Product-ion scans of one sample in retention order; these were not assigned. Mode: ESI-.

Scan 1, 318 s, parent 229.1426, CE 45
187.0505 999;
196.9011 942;
121.0665 771;
131.0621 648;
92.0396 514;
108.0220 400

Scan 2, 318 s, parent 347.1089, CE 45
107.0480 999;
151.0371 945;
173.0499 945;
197.0199 892;
109.0283 856;
137.0578 839;
103.0537 803;
123.0425 714;
135.0450 713;
158.0712 678;
161.0624 678;
150.0322 624;
150.0198 606;
122.0379 589;
201.0238 518;
193.0488 500;
146.0356 464;
157.0652 446;
195.0923 446;
131.0520 392;
149.0660 392;
124.0165 375

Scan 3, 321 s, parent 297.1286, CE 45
159.0441 999;
168.9859 919;
284.8460 879;
183.1788 719;
171.0770 679;
240.0439 679;
193.0789 669;
168.0594 639;
53.9513 617;
196.0530 579;
142.0640 559;
161.0794 551;
213.0782 539;
161.0742 537;
113.9088 533;
167.0633 531;
193.0732 529;
237.2711 519;
197.0591 500;
219.0423 500;
143.0497 480;
198.0552 480

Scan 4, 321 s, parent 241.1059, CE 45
194.8889 999;
210.7955 874;
119.0474 749;
183.0458 599;
141.0463 575;
93.0335 524;
148.9013 400

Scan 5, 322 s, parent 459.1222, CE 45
119.0506 999;
161.0608 527;
147.0436 267;
173.0613 236;
207.0818 208;
238.0616 205;
163.0751 205;
251.0685 200;
223.1111 190;
171.0459 189;
145.0299 185;
120.0523 179;
161.0242 159;
265.0835 156;
135.0441 145;
158.0361 133;
159.0440 129;
252.0742 127;
188.0468 123;
264.0771 123;
93.0350 119;
119.0854 119

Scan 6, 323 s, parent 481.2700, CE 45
203.0662 999;
166.0621 890;
132.0829 756;
347.1773 728;
251.0318 715;
112.0762 661;
240.0642 647;
307.0572 647;
152.0038 607;
203.0708 582;
186.0364 539;
191.9568 539;
261.1547 539;
275.0892 539;
310.0228 539;
171.0406 526;
116.0543 517;
179.0337 513;
217.0296 499;
164.0915 486;
179.1388 486;
208.1081 486

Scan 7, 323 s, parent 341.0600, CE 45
120.0464 999;
134.0375 979;
137.0249 979;
208.8679 960;
214.9124 744;
171.0414 607;
158.0338 568;
94.0301 566;
196.0401 548;
211.0811 529;
101.9764 509;
124.0408 509;
186.0602 509;
145.0680 490;
223.0710 490;
128.0341 470;
157.0323 470;
179.0301 470;
148.0553 450;
199.0632 450;
211.0392 431;
119.1527 411

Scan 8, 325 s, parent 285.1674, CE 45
184.0543 999;
121.0673 509;
169.0287 500;
241.1900 461;
61.9475 384;
156.1985 384;
211.1548 384;
59.0054 371;
59.0245 371;
162.2079 371;
277.8388 371;
176.1524 359;
94.8919 346;
147.0563 346;
268.7863 346;
128.8456 307;
124.0044 295;
124.9825 293;
96.9072 282;
138.1556 282;
230.2554 282;
65.9988 269

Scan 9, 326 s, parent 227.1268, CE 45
156.0448 999;
58.9793 843;
118.2784 593

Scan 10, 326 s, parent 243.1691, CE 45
198.0450 999;
51.5364 949;
96.2270 749;
197.0441 749

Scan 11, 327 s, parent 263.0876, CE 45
167.0631 999;
134.0597 939;
119.8777 699;
121.0294 679;
159.8859 619;
95.0502 519;
110.0611 519;
193.0638 460;
151.1131 380;
223.0428 380;
103.0167 360;
136.0475 340;
119.0491 320;
107.0479 300;
166.0495 300;
97.0654 280

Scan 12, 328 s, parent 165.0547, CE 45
120.0536 999

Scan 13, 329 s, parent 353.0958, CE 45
119.0501 999;
121.0665 289;
106.0419 145;
92.0268 108;
135.0100 90;
93.0320 65;
211.0773 64;
164.0984 57;
277.9366 55;
211.0678 55;
123.0447 52;
142.9748 52;
187.0365 50;
158.1530 48;
195.0443 48;
120.0576 47;
164.0592 46;
252.0360 45;
225.0752 44;
81.0702 43;
257.8744 43;
97.9148 42

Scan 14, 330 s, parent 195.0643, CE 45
175.1441 999;
121.0282 749;
124.5883 724;
134.0366 375

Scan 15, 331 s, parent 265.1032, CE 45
135.0406 999;
124.0068 787;
219.0820 517

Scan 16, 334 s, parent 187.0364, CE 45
119.0521 999;
117.0313 95;
120.0512 95;
51.9281 87

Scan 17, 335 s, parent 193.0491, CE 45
133.0307 999;
79.8046 462;
77.3859 359

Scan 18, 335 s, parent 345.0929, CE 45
111.0444 999;
103.0551 613;
109.0313 601;
123.0425 525;
159.0435 519;
161.0600 518;
81.0332 504;
107.0506 474;
239.0311 423;
223.0747 401;
184.0508 394;
146.0328 379;
133.0309 350;
177.0559 335;
135.0462 328;
171.0408 323;
123.0794 306;
144.0529 306;
109.0276 300;
148.0503 299;
239.9142 299;
105.0715 292

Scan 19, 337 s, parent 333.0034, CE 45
208.0505 999;
223.0386 890;
195.0437 774;
224.0473 621;
117.0340 483;
196.0508 420;
209.0586 417;
132.0208 416;
253.0486 412;
133.0297 325;
180.0586 313;
135.0083 251;
181.0603 188;
254.0510 145;
182.0368 140;
149.0242 119;
251.0363 111;
197.0606 104;
211.0383 99;
117.0278 99;
104.0282 97;
169.0632 91

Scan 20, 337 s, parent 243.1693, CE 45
117.0715 999;
170.0242 571;
146.0473 514;
213.0114 514;
157.0555 457

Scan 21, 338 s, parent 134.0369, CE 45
108.6015 999;
85.2079 851;
89.2552 814;
81.4912 629

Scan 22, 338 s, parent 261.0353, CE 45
89.0399 999;
103.0378 526;
115.0333 391;
132.0211 378;
134.0396 351;
108.0207 297;
90.0408 270;
122.0595 216;
119.0488 203;
133.0275 203;
134.0332 189

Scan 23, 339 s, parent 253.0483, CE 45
117.0354 999;
132.0224 808;
135.9272 411;
141.0307 353;
152.9931 353;
226.0576 338;
133.0291 337;
135.0062 323;
122.0342 294;
194.0617 279;
184.0646 264;
165.0318 250;
123.0386 235;
108.0187 218

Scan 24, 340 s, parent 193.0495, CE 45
133.0286 999;
133.0243 953;
122.1498 911;
131.9022 846;
150.9379 629;
177.2116 607;
178.9664 607;
156.1786 583;
127.1466 564;
147.0250 564;
129.8486 539;
60.9450 520;
132.0199 515;
63.9839 477;
104.8498 456;
142.8902 451;
104.0273 412;
178.8400 412;
56.9194 390;
51.9569 347;
143.9873 347;
63.9062 325

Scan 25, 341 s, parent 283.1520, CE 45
122.0367 999;
156.0567 442;
121.1604 346;
121.0329 336;
121.0671 336;
182.0365 327;
123.0418 298;
113.9649 250;
226.0455 250;
142.0919 211;
193.0862 202;
111.0469 192;
89.9052 183;
109.0292 183;
261.8534 183;
136.0515 180;
159.0440 173;
161.0944 173;
181.1209 154;
134.9564 144;
147.0447 144;
172.0531 144

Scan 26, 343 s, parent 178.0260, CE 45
131.7882 999;
62.5552 726;
69.6404 681;
79.0189 681

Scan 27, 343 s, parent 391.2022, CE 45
125.0613 999;
177.0517 684;
124.0763 479;
116.0700 410;
108.0212 388;
179.1066 388;
241.0493 380;
149.0234 372;
136.9880 365;
245.0785 357;
107.0498 350;
109.0302 350;
159.0430 328;
179.0727 327;
157.0694 312;
133.0642 304;
181.0853 296;
235.0740 296;
127.0766 289;
149.0966 289;
189.0560 281;
215.0673 281

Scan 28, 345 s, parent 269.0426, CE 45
132.0218 999;
117.0346 716;
133.0289 387;
195.0432 318;
134.0365 302;
196.0542 291;
104.0269 262;
116.0249 260;
167.0475 181;
143.0488 149;
158.0374 148;
131.0510 114;
183.0340 113;
171.0378 112;
156.1047 110;
165.0394 108;
182.0330 106;
141.0331 100;
224.9184 100;
115.0582 94;
118.0367 92;
127.8546 87

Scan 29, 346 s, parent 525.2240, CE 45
177.0561 999;
79.9574 782;
125.0249 737;
137.0246 675;
298.0439 565;
124.0069 540;
125.0489 524;
191.0347 463;
161.0245 418;
93.0357 381;
121.0291 332;
319.1878 311;
159.0438 303;
151.0395 294;
512.5448 291;
510.2484 279;
161.0589 270;
106.9816 266;
123.0436 254;
163.0416 254;
195.0454 254;
259.1008 242

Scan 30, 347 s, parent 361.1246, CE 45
239.0294 999;
119.0489 892;
175.0421 882;
137.0245 871;
158.0377 783;
125.0603 761;
161.0768 761;
211.0371 706;
173.0726 673;
134.0462 629;
148.0432 618;
233.1265 507;
183.1215 496;
174.0306 474;
187.0866 474;
221.0532 474;
243.0280 463;
201.0414 454;
196.0514 452;
264.0755 441;
143.0480 375;
194.0612 375

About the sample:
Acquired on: Waters SYNAPT G2-S
